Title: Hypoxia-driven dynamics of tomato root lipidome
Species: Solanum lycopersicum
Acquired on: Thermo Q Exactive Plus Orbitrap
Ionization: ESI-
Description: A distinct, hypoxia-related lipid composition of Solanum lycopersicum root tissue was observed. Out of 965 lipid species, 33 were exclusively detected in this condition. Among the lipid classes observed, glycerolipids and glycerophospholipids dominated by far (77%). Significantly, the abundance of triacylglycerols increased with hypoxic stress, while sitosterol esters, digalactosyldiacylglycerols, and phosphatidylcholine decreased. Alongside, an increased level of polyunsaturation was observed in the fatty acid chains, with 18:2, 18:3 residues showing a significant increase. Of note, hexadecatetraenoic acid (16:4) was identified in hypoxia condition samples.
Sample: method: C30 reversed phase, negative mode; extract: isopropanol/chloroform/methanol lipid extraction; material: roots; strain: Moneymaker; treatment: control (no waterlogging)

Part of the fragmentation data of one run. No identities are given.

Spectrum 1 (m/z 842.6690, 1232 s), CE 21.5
[59.0123,23]
[71.0123,27]
[89.0229,63]
[101.0230,36]
[113.0230,22]
[119.0336,49]
[131.0336,5]
[143.0338,10]
[149.0442,5]
[161.0449,9]
[179.0552,28]
[383.3538,12]
[438.3327,3]
[438.3952,100]
[438.4589,2]
[662.6071,6]
[680.6207,13]
[755.5589,2]
[842.6735,96]

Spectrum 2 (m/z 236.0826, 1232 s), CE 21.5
[68.9142,100]
[68.9184,32]
[91.9298,15]
[103.9190,16]
[107.9247,6]
[135.9929,6]
[145.9295,5]
[146.9377,6]
[174.0092,18]
[176.0245,46]
[178.0400,73]
[191.1228,4]
[203.8650,6]
[203.9413,8]
[204.9392,6]
[236.0830,11]

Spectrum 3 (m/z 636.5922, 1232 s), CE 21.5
[70.9510,1]
[70.9553,1]
[253.2164,1]
[265.2173,12]
[314.2702,1]
[338.3423,2]
[339.3268,12]
[364.3600,1]
[380.3524,1]
[382.3691,15]
[394.3689,17]
[600.5718,4]
[604.5686,3]
[618.5845,2]
[636.5942,100]

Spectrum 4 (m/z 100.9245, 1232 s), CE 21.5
[99.9243,25]
[100.9246,29]
[100.9321,100]
[100.9656,2]

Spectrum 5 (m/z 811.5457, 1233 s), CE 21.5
[163.0325,100]
[545.2847,17]
[811.5417,3]

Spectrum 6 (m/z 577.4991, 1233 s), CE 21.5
[64.9991,1]
[108.9787,1]
[189.7810,1]
[254.8428,1]
[463.4149,1]
[488.7204,1]
[577.4987,100]

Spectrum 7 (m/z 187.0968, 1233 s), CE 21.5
[99.9243,2]
[111.1210,2]
[115.9195,3]
[125.0959,47]
[126.0998,3]
[142.8971,22]
[143.1065,2]
[143.8979,27]
[158.8919,38]
[159.8930,47]
[169.0859,2]
[187.0969,100]

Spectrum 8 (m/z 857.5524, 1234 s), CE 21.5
[158.9723,2]
[163.0325,100]
[214.8910,2]
[247.0673,3]
[485.7451,3]
[545.2842,33]
[770.5815,3]
[811.5472,15]

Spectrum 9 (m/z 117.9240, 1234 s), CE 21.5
[99.9243,56]
[100.9244,10]
[101.9228,3]
[117.9273,100]

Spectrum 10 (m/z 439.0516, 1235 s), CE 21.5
[67.0237,5]
[68.9941,8]
[103.8558,5]
[112.9843,96]
[165.2105,4]
[325.0590,100]
[429.7987,7]

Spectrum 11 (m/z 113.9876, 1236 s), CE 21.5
[50.9533,2]
[57.0330,2]
[59.0487,2]
[65.9522,2]
[68.9942,100]
[69.9976,74]
[97.9299,41]
[113.9877,20]

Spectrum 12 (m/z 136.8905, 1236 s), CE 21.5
[68.9080,9]
[68.9122,26]
[75.9138,1]
[92.9910,1]
[93.0332,18]
[108.0201,1]
[136.8905,100]

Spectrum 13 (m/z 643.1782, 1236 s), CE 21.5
[79.8849,4]
[100.9321,17]
[115.9194,46]
[158.9745,100]
[169.0128,4]
[461.8573,3]

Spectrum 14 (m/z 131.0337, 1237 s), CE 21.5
[63.0115,3]
[85.0644,4]
[87.0437,15]
[98.9376,6]
[99.9244,32]
[113.9249,100]
[131.0339,11]

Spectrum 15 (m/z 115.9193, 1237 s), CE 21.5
[71.0028,2]
[71.0060,1]
[99.9243,12]
[115.9194,100]

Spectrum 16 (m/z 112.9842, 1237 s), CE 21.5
[68.9942,100]
[112.9842,10]

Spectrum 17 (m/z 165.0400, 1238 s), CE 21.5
[57.9744,4]
[70.1002,23]
[74.9892,3]
[76.9870,3]
[119.9227,3]
[121.0283,14]
[134.0060,9]
[149.0085,100]
[150.0087,5]
[165.0401,69]

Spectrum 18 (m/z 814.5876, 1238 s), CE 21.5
[100.9321,16]
[115.9193,37]
[158.9744,100]
[163.0325,32]
[164.0360,14]
[165.0281,31]
[166.0320,6]
[546.2863,2]
[547.2881,5]
[548.2864,6]

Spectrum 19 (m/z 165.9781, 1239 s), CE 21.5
[57.9745,1]
[134.0059,1]
[150.0084,1]
[165.9780,100]

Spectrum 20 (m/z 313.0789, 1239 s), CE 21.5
[75.0073,26]
[91.0206,100]
[93.0001,2]
[110.9062,2]
[157.8169,2]
[218.9794,5]
[255.2331,3]
[297.0468,8]

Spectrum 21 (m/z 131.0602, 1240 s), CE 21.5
[60.8975,2]
[85.0644,4]
[87.0437,17]
[98.9379,8]
[99.9244,23]
[113.9249,76]
[127.8462,2]
[131.0603,100]

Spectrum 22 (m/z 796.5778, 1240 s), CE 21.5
[100.9321,15]
[109.1165,3]
[112.9843,3]
[115.9194,37]
[158.9744,100]
[219.2303,8]
[264.9994,3]
[492.0995,3]
[577.4012,4]
[583.7762,3]
[718.0763,4]

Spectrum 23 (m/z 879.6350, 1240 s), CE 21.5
[89.0227,33]
[288.9862,33]
[342.7289,27]
[843.6740,100]
[856.7459,32]

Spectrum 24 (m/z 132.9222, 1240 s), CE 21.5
[100.9322,9]
[115.9193,100]
[116.9196,5]
[132.9221,18]

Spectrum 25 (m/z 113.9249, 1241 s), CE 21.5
[57.0329,1]
[59.0487,1]
[68.9942,35]
[69.9976,33]
[70.9680,3]
[70.9723,2]
[97.9298,13]
[113.9249,100]

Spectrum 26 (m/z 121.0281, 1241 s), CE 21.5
[53.0133,3]
[64.0256,3]
[94.0284,4]
[121.0282,100]

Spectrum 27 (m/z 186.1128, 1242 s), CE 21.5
[70.8811,13]
[70.8852,6]
[99.9242,3]
[120.1336,3]
[125.0958,57]
[139.8886,3]
[141.1278,3]
[142.8971,22]
[158.8921,28]
[186.1126,100]

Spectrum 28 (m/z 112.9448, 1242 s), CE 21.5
[68.9942,100]

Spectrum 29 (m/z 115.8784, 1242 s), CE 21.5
[99.9244,100]
[115.8805,4]

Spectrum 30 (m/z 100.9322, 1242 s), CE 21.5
[69.9585,1]
[69.9629,2]
[100.9321,100]

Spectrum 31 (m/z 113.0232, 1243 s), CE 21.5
[68.9942,100]

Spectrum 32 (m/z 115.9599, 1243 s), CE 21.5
[70.1816,17]
[99.9243,100]
[115.9609,5]

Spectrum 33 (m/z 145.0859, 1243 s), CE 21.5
[83.0486,3]
[99.9243,6]
[100.9322,68]
[101.0592,4]
[101.9323,8]
[115.9194,100]
[116.9194,10]
[116.9273,6]

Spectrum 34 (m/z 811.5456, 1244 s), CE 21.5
[163.0325,100]
[545.2845,15]
[811.5441,4]

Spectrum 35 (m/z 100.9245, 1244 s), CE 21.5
[83.9292,2]
[100.9246,100]

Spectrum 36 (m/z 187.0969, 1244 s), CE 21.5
[59.0122,3]
[115.9192,4]
[119.8865,3]
[125.0591,4]
[125.0959,51]
[126.0993,3]
[127.8574,2]
[142.8971,21]
[143.8979,23]
[158.8919,25]
[159.8929,36]
[169.0863,3]
[187.0969,100]

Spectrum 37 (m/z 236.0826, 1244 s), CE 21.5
[74.0911,7]
[87.9240,7]
[91.9299,29]
[103.9187,17]
[107.9249,10]
[129.0908,6]
[145.9297,7]
[174.0081,20]
[176.0244,72]
[178.0400,100]
[203.9406,15]
[236.0834,21]

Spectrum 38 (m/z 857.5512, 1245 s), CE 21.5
[90.0825,3]
[128.0740,4]
[139.9728,3]
[158.9245,3]
[163.0325,100]
[350.9501,3]
[356.6689,4]
[404.1799,4]
[425.3030,3]
[441.2682,3]
[490.3372,5]
[545.2834,28]
[770.5768,18]
[811.5430,18]

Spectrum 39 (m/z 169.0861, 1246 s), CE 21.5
[53.0116,7]
[67.0042,8]
[71.0488,16]
[97.0647,16]
[125.0596,10]
[125.0959,100]
[169.0860,55]

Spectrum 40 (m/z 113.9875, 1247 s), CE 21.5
[59.0486,4]
[68.9942,100]
[69.9976,87]
[97.9298,33]
[113.9875,15]

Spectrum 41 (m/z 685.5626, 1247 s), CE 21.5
[56.9412,79]
[92.9608,77]
[168.0698,85]
[431.3895,90]
[494.0404,89]
[595.0071,100]

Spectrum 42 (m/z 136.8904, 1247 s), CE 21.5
[93.0331,19]
[136.8905,100]

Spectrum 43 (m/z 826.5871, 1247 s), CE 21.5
[68.9104,25]
[100.9321,14]
[115.9194,40]
[158.9744,100]

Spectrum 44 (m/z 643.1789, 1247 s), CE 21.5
[100.9323,20]
[115.9194,48]
[158.9745,100]
[277.0798,4]
[298.6748,3]
[476.0971,4]

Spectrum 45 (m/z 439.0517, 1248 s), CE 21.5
[68.9941,9]
[70.9376,37]
[112.9843,93]
[163.1775,7]
[202.2488,6]
[203.2537,6]
[325.0590,100]

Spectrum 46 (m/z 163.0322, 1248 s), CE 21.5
[101.9228,13]
[101.9734,5]
[116.9197,5]
[118.9236,11]
[118.9914,24]
[118.9989,5]
[119.0490,18]
[163.0320,100]

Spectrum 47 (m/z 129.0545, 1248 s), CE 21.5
[84.9371,29]
[84.9840,21]
[85.0282,33]
[99.9243,100]

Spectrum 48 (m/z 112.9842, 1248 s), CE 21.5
[68.9942,100]
[112.9842,9]

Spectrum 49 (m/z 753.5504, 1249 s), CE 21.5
[68.9942,13]
[112.9842,100]
[415.3161,4]

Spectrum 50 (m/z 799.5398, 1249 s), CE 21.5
[100.9322,22]
[108.0295,2]
[115.9194,45]
[158.9745,100]
[163.0327,8]
[788.6320,2]

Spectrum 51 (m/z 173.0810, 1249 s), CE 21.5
[59.0123,12]
[99.9244,11]
[100.9326,7]
[111.0802,53]
[115.9196,12]
[116.9275,13]
[125.9285,5]
[127.1115,6]
[129.0543,4]
[129.0907,6]
[129.8779,12]
[173.0811,100]

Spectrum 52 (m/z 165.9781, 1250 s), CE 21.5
[57.9746,1]
[134.0056,1]
[165.9780,100]

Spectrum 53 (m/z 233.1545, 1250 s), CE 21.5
[83.0486,2]
[128.0164,1]
[183.0029,1]
[188.9413,1]
[200.9390,1]
[201.9395,1]
[233.1541,100]

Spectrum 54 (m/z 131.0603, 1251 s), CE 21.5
[87.0436,15]
[98.9376,4]
[99.9245,21]
[111.0336,2]
[113.9248,65]
[131.0604,100]

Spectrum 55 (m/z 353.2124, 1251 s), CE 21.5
[53.0214,2]
[71.0000,9]
[71.0041,3]
[107.9507,2]
[187.8899,2]
[275.2169,2]
[353.2123,100]

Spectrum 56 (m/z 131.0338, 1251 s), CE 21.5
[58.9566,3]
[85.0643,8]
[87.0436,23]
[98.9378,7]
[99.9242,25]
[113.9249,100]
[131.0334,8]

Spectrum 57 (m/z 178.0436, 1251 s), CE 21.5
[91.9301,9]
[116.9198,15]
[130.0962,8]
[134.8740,24]
[161.1963,9]
[161.8885,23]
[162.0248,48]
[162.8884,14]
[174.0091,18]
[178.0433,100]

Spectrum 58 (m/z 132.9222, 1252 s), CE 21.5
[100.9322,10]
[115.9193,100]
[116.9194,4]
[132.9222,20]

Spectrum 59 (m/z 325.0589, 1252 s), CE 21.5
[161.0168,1]
[162.0247,31]
[163.0325,15]
[325.0588,100]

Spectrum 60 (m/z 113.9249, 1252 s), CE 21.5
[57.0332,1]
[59.0487,3]
[68.9942,52]
[69.9976,52]
[70.9690,5]
[97.9298,13]
[113.9249,100]

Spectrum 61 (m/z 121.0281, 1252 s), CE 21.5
[69.9412,32]
[94.0283,5]
[121.0282,100]

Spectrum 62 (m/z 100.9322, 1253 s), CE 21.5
[69.9606,4]
[100.9322,100]

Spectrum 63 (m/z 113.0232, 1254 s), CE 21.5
[68.9942,100]
